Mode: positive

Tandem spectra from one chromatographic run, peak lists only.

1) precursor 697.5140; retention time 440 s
Strong (above 50% of base peak): 283.264
Medium (15-50%): 89.060 133.083 208.143 284.266
Weak (below 15%): 177.115 179.121 183.215 311.295 456.392

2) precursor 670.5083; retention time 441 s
Strong (above 50% of base peak): 283.263 670.515
Medium (15-50%): 668.576
Weak (below 15%): 229.181 284.275 290.958 397.240 526.435 616.297 666.904

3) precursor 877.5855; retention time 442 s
Strong (above 50% of base peak): 877.585
Weak (below 15%): 216.097 247.207 272.127 492.929 862.788 865.037 873.598 874.520 875.593

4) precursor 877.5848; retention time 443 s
Strong (above 50% of base peak): 877.588
Weak (below 15%): 134.086 173.058 309.285 310.278 576.798 665.776 700.873 785.403 867.466

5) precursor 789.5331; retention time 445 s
Strong (above 50% of base peak): 789.532
Weak (below 15%): 97.101 174.132 339.284 503.329 603.553 605.540 713.971 760.553 787.487

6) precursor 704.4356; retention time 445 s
Strong (above 50% of base peak): 704.431
Medium (15-50%): 215.127 309.281 311.294 690.116 695.954 701.439 701.494 702.477
Weak (below 15%): 191.768

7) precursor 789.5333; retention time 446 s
Strong (above 50% of base peak): 789.531
Weak (below 15%): 233.062 281.142 437.211 440.999 603.532 675.426 692.410 756.977 785.483

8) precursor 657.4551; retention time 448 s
Strong (above 50% of base peak): 657.458
Weak (below 15%): 89.061 177.109 215.134 309.281 310.279 311.291 375.207 617.376 631.372

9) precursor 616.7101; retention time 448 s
Strong (above 50% of base peak): 613.425 616.712
Medium (15-50%): 540.005 614.427
Weak (below 15%): 185.948 245.933 311.296 312.299 413.981 475.991

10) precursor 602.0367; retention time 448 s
Strong (above 50% of base peak): 602.039
Medium (15-50%): 311.292
Weak (below 15%): 133.087 177.110 210.116 232.129 309.280 312.297 598.905 599.383

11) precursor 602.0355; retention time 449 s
Strong (above 50% of base peak): 602.037
Medium (15-50%): 311.296 598.898
Weak (below 15%): 89.059 312.303 322.251 569.156 598.393 599.386 600.039

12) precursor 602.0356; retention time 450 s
Strong (above 50% of base peak): 602.038
Medium (15-50%): 598.883
Weak (below 15%): 221.144 309.277 311.293 312.295 569.868 598.383 599.380 599.886

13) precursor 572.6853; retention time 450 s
Strong (above 50% of base peak): 569.402 570.402 572.685
Weak (below 15%): 87.045 89.060 309.276 311.301 455.299 569.869 570.678

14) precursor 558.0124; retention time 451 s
Strong (above 50% of base peak): 558.008
Medium (15-50%): 311.294 554.863
Weak (below 15%): 133.082 144.077 241.142 309.313 377.217 494.744 555.394

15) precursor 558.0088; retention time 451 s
Strong (above 50% of base peak): 558.006
Weak (below 15%): 133.083 185.009 309.275 310.282 311.293 312.298 519.316 554.856 555.354

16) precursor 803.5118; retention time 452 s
Strong (above 50% of base peak): 803.502
Medium (15-50%): 311.293
Weak (below 15%): 133.084 177.100 177.117 312.293 711.075 801.032 801.541 801.975

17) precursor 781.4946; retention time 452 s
Strong (above 50% of base peak): 781.493
Medium (15-50%): 311.298
Weak (below 15%): 133.087 178.120 221.134 312.295 745.420 777.538 779.014 779.511

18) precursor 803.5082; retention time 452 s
Strong (above 50% of base peak): 803.503
Weak (below 15%): 311.293 312.294 331.151 470.247 573.349 799.507 800.481 801.029 801.507

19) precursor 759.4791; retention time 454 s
Strong (above 50% of base peak): 759.479
Medium (15-50%): 311.296
Weak (below 15%): 221.137 276.163 312.299 435.068 742.944 748.498 757.509 757.974

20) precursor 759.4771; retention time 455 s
Strong (above 50% of base peak): 759.480
Medium (15-50%): 311.290 757.506
Weak (below 15%): 133.086 177.104 199.126 309.280 311.258 637.742 756.987

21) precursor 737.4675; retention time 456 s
Strong (above 50% of base peak): 737.466
Medium (15-50%): 311.293
Weak (below 15%): 385.191 733.516 733.575 734.550 734.927 734.997 735.345 735.467

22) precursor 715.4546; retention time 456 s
Strong (above 50% of base peak): 715.454
Weak (below 15%): 249.151 258.165 311.296 385.804 392.470 711.931 712.973 713.471 713.804

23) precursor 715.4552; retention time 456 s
Strong (above 50% of base peak): 715.452
Medium (15-50%): 311.292
Weak (below 15%): 133.084 199.126 219.122 312.298 711.452 712.426 712.988 713.467

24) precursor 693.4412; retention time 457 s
Strong (above 50% of base peak): 693.440
Medium (15-50%): 311.290
Weak (below 15%): 177.107 283.268 312.300 674.611 689.933 690.411 690.478 691.445

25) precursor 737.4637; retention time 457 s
Strong (above 50% of base peak): 737.464
Medium (15-50%): 734.508
Weak (below 15%): 222.058 243.159 311.292 312.292 726.492 734.977 735.018 735.490

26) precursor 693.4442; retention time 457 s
Strong (above 50% of base peak): 693.441
Medium (15-50%): 311.295
Weak (below 15%): 89.062 287.186 312.278 312.303 690.484 690.932 691.043 691.454

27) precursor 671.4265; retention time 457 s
Strong (above 50% of base peak): 671.428
Medium (15-50%): 311.292
Weak (below 15%): 201.131 243.154 310.283 312.300 335.246 613.349 667.916 668.382

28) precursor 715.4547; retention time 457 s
Strong (above 50% of base peak): 715.451
Medium (15-50%): 311.299 712.984 713.481
Weak (below 15%): 146.092 147.118 232.132 312.295 589.848 712.446

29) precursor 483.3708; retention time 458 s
Strong (above 50% of base peak): 481.351
Medium (15-50%): 483.372
Weak (below 15%): 80.950 98.106 125.094 126.107 253.299 335.112 377.224 481.832

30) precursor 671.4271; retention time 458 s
Strong (above 50% of base peak): 671.429
Weak (below 15%): 89.060 123.115 210.117 311.289 343.255 660.432 668.405 668.952 669.440

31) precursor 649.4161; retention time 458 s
Strong (above 50% of base peak): 649.414
Weak (below 15%): 133.086 311.291 312.308 443.046 645.891 646.386 646.939 647.400 647.894

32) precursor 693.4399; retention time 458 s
Strong (above 50% of base peak): 693.437
Medium (15-50%): 690.490
Weak (below 15%): 311.296 377.210 511.056 682.942 689.472 690.092 691.412 691.475

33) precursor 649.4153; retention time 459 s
Strong (above 50% of base peak): 649.413
Weak (below 15%): 117.092 309.275 311.294 361.311 632.446 646.419 646.460 646.942 647.422

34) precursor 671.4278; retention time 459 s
Strong (above 50% of base peak): 671.428
Weak (below 15%): 90.061 133.086 311.295 312.299 355.924 667.846 668.921 668.966 669.443

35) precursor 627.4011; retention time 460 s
Strong (above 50% of base peak): 627.400
Weak (below 15%): 89.066 133.086 221.149 311.294 542.008 616.402 624.032 625.055 625.416

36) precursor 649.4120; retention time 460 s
Strong (above 50% of base peak): 649.415
Weak (below 15%): 89.059 311.292 312.292 419.255 646.401 646.921 647.379 647.424 647.718

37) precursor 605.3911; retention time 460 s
Strong (above 50% of base peak): 605.386
Medium (15-50%): 311.295
Weak (below 15%): 133.084 177.107 280.166 310.284 594.411 596.373 602.433 603.423

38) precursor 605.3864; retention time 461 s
Strong (above 50% of base peak): 605.390
Weak (below 15%): 188.097 311.290 312.300 443.129 594.395 594.893 601.876 602.379 603.419

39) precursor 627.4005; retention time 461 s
Strong (above 50% of base peak): 627.398
Medium (15-50%): 311.298
Weak (below 15%): 159.103 188.102 343.253 596.398 623.024 623.892 624.044 625.370

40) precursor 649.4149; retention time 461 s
Strong (above 50% of base peak): 649.414
Medium (15-50%): 311.294
Weak (below 15%): 89.060 312.299 329.301 646.384 646.437 646.485 647.418 647.467

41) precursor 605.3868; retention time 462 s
Strong (above 50% of base peak): 605.389
Medium (15-50%): 311.294
Weak (below 15%): 89.061 312.291 329.297 573.042 602.379 602.453 602.915 603.437

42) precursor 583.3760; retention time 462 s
Strong (above 50% of base peak): 583.375
Weak (below 15%): 97.062 133.086 309.286 311.291 312.296 542.531 569.060 569.990 581.399

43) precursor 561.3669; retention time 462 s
Strong (above 50% of base peak): 561.362
Weak (below 15%): 90.064 124.079 147.089 311.305 515.193 558.343 559.344 559.413 559.852

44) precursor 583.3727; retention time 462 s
Strong (above 50% of base peak): 583.376
Weak (below 15%): 133.085 197.076 210.119 221.133 311.292 312.303 540.985 572.390 580.894

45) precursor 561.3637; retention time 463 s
Strong (above 50% of base peak): 561.360
Weak (below 15%): 177.110 191.018 221.146 311.290 312.292 485.300 537.713 558.891 559.826

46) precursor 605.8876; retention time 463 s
Strong (above 50% of base peak): 605.890
Weak (below 15%): 207.049 309.276 311.295 339.166 347.054 602.899 603.096 603.430 604.374

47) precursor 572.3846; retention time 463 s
Strong (above 50% of base peak): 311.295 312.306 569.398
Medium (15-50%): 131.072 140.080 232.136 365.757 439.764 565.305 569.906

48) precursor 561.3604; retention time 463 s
Strong (above 50% of base peak): 561.361
Weak (below 15%): 89.059 124.077 177.110 183.144 221.138 265.164 311.276 558.022 559.398

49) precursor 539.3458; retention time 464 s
Strong (above 50% of base peak): 539.350
Weak (below 15%): 80.947 89.061 117.099 127.151 311.299 355.050 357.152 363.301 461.343

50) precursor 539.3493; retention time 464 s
Strong (above 50% of base peak): 539.348
Weak (below 15%): 177.115 255.077 281.145 311.295 312.299 312.323 497.322 536.996 537.381

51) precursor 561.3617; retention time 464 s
Strong (above 50% of base peak): 561.359
Medium (15-50%): 311.292
Weak (below 15%): 199.069 243.150 312.300 417.768 465.333 558.346 558.393 559.353

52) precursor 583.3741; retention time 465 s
Strong (above 50% of base peak): 583.369
Weak (below 15%): 177.113 181.021 210.131 256.269 311.286 343.221 481.276 543.784 581.389

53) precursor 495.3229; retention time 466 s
Strong (above 50% of base peak): 495.321
Weak (below 15%): 120.088 165.014 177.058 241.146 302.912 311.295 453.339 492.908 493.376

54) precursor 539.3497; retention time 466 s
Strong (above 50% of base peak): 539.350
Weak (below 15%): 89.070 145.048 191.125 253.908 275.116 311.292 443.352 537.338 537.375

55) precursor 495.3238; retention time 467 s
Strong (above 50% of base peak): 495.321
Weak (below 15%): 80.948 89.061 173.071 297.160 311.295 312.310 385.228 453.335 492.333

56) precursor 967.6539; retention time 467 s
Strong (above 50% of base peak): 967.659
Weak (below 15%): 175.093 191.108 229.208 241.145 517.659 573.315 629.018 864.423 952.573

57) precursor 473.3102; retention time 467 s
Strong (above 50% of base peak): 473.308
Weak (below 15%): 117.962 133.087 134.079 205.190 210.114 412.342 424.842 428.397 471.326

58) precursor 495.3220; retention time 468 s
Strong (above 50% of base peak): 495.320
Weak (below 15%): 87.047 131.070 188.104 283.195 293.159 311.294 312.292 453.334 493.076

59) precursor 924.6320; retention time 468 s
Strong (above 50% of base peak): 924.631
Weak (below 15%): 313.293 343.829 346.049 687.434 746.979 749.417 920.565 922.015 923.010

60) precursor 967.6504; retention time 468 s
Strong (above 50% of base peak): 967.660
Weak (below 15%): 137.134 143.104 516.976 552.423 806.440 879.586 932.780 933.586 957.979

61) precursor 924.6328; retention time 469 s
Strong (above 50% of base peak): 924.628
Medium (15-50%): 922.010
Weak (below 15%): 199.085 639.369 716.411 763.822 854.559 895.452 909.346 921.731

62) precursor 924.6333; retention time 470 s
Strong (above 50% of base peak): 924.636
Medium (15-50%): 922.016
Weak (below 15%): 125.094 199.138 478.879 574.332 631.383 831.232 873.518 920.611

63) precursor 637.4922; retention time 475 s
Strong (above 50% of base peak): 311.294
Medium (15-50%): 312.300
Weak (below 15%): 177.114 183.107 197.152 405.273 415.232 606.201 610.258 634.434

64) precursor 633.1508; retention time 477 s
Strong (above 50% of base peak): 633.150
Medium (15-50%): 311.294
Weak (below 15%): 225.044 287.013 337.312 356.063 373.100 631.392 631.431 631.484

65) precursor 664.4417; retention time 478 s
Strong (above 50% of base peak): 661.480 664.436
Medium (15-50%): 660.473 662.472
Weak (below 15%): 216.924 246.183 287.177 333.188 402.786 638.749

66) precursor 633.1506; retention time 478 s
Strong (above 50% of base peak): 633.150
Medium (15-50%): 311.298
Weak (below 15%): 107.069 184.894 372.107 373.086 373.223 525.334 629.415 630.476

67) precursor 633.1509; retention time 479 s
Strong (above 50% of base peak): 633.148
Medium (15-50%): 631.411
Weak (below 15%): 213.110 311.297 319.194 357.035 376.068 501.326 598.901 631.345

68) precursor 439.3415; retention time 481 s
Strong (above 50% of base peak): 439.340
Weak (below 15%): 133.101 158.982 217.120 229.162 365.191 379.199 397.863 423.361 437.168

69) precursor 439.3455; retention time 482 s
Strong (above 50% of base peak): 147.121 191.182 206.105 229.161 247.204 275.200 287.230 325.291 416.783 437.235

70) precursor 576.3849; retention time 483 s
Strong (above 50% of base peak): 576.386
Weak (below 15%): 89.062 124.086 144.078 261.015 317.116 325.278 477.913 521.378 573.428

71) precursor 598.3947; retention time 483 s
Strong (above 50% of base peak): 598.397
Weak (below 15%): 123.125 134.964 163.901 203.176 213.161 264.279 466.937 562.818 580.389

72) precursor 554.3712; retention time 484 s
Strong (above 50% of base peak): 554.370
Weak (below 15%): 102.069 177.110 182.893 250.268 285.012 371.096 387.157 464.140 551.357

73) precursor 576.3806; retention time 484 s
Strong (above 50% of base peak): 576.385
Weak (below 15%): 239.035 259.090 264.851 267.870 289.146 573.376 573.925 574.398 574.429

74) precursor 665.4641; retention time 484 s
Strong (above 50% of base peak): 665.456
Weak (below 15%): 169.084 189.104 199.029 211.161 369.265 456.375 478.358 663.425 663.471

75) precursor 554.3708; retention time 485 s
Strong (above 50% of base peak): 554.378
Weak (below 15%): 131.085 133.082 177.113 179.921 191.125 249.226 285.814 528.792 552.398

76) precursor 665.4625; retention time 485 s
Strong (above 50% of base peak): 665.461
Medium (15-50%): 663.448
Weak (below 15%): 217.116 296.152 505.362 578.700 580.806 646.782 650.121 663.001

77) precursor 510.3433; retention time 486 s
Strong (above 50% of base peak): 510.345
Weak (below 15%): 125.033 177.110 186.965 209.188 251.031 296.874 351.204 480.812 504.110

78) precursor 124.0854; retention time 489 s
Strong (above 50% of base peak): 124.086
Weak (below 15%): 84.055 107.061

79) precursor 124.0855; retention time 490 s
Strong (above 50% of base peak): 124.087
Weak (below 15%): 83.061

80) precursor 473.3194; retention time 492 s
Strong (above 50% of base peak): 249.064 305.134 361.193 417.255 473.318
Medium (15-50%): 362.195
Weak (below 15%): 115.057 250.074 306.141 471.385

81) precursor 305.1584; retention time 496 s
Strong (above 50% of base peak): 305.156
Weak (below 15%): 90.973 165.129 185.890 237.130 240.974 247.094 263.113 281.838 303.153

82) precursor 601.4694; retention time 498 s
Strong (above 50% of base peak): 601.469
Weak (below 15%): 87.049 133.096 184.145 184.891 324.822 402.764 412.365 433.070 453.714

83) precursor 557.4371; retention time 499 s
Strong (above 50% of base peak): 557.442
Weak (below 15%): 97.066 129.045 185.879 263.091 342.781 373.094 381.365 427.317 520.882

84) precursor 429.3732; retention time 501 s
Strong (above 50% of base peak): 429.369
Weak (below 15%): 83.086 101.065 163.155 171.016 203.185 222.928 229.157 253.025 411.357

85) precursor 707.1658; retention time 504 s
Strong (above 50% of base peak): 707.172
Weak (below 15%): 177.099 225.035 267.001 283.176 287.009 312.131 431.093 461.463 645.011

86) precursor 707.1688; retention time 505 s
Strong (above 50% of base peak): 707.171
Weak (below 15%): 199.062 257.110 344.889 355.080 361.021 433.093 448.710 449.108 705.448

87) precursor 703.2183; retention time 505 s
Strong (above 50% of base peak): 223.068 285.006 355.070 371.097 445.123
Medium (15-50%): 225.044 266.999 299.078 429.085 603.521

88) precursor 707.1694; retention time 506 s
Strong (above 50% of base peak): 707.174
Weak (below 15%): 75.051 101.072 223.065 226.043 299.060 447.101 648.071 665.314 705.468

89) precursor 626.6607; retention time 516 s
Strong (above 50% of base peak): 623.034 624.033
Weak (below 15%): 190.904 229.917 290.932 457.001 475.991 541.003 559.026 622.022

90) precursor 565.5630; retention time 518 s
Strong (above 50% of base peak): 565.566
Medium (15-50%): 281.301 282.283 310.311 311.315
Weak (below 15%): 209.112 327.338 401.146 422.021 496.858

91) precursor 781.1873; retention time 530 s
Strong (above 50% of base peak): 781.185
Weak (below 15%): 282.813 357.064 358.069 359.029 369.785 407.878 443.663 447.126 561.833

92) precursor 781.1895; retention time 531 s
Strong (above 50% of base peak): 781.187
Medium (15-50%): 299.057
Weak (below 15%): 249.992 356.065 372.115 373.098 446.131 447.127 570.643 577.037

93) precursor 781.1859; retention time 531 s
Strong (above 50% of base peak): 781.189
Medium (15-50%): 372.100
Weak (below 15%): 225.051 226.039 299.063 300.055 371.095 434.721 443.787 447.115

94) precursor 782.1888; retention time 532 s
Strong (above 50% of base peak): 782.180
Medium (15-50%): 356.062
Weak (below 15%): 166.127 227.039 304.200 317.079 348.084 365.109 442.312 609.187

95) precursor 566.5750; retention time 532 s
Strong (above 50% of base peak): 282.277 310.310
Medium (15-50%): 299.302 566.574
Weak (below 15%): 281.297 283.281 309.334 311.314 327.336 328.325

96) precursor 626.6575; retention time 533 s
Strong (above 50% of base peak): 623.035 624.032
Medium (15-50%): 190.904
Weak (below 15%): 177.000 245.933 246.919 285.951 331.955 540.020 541.006

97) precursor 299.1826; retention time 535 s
Strong (above 50% of base peak): 299.181
Medium (15-50%): 184.890
Weak (below 15%): 176.117 195.099 211.170 253.180 253.882 254.169 297.173 297.236

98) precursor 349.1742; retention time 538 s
Strong (above 50% of base peak): 121.103 180.870 347.163
Medium (15-50%): 181.083 181.949

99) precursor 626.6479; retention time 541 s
Strong (above 50% of base peak): 623.032
Medium (15-50%): 190.904 541.009 624.032
Weak (below 15%): 210.918 246.924 264.945 286.989 414.981 539.994

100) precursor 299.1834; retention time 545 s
Strong (above 50% of base peak): 299.182
Weak (below 15%): 136.080 157.075 170.048 174.076 177.112 242.846 253.179 282.212 282.241
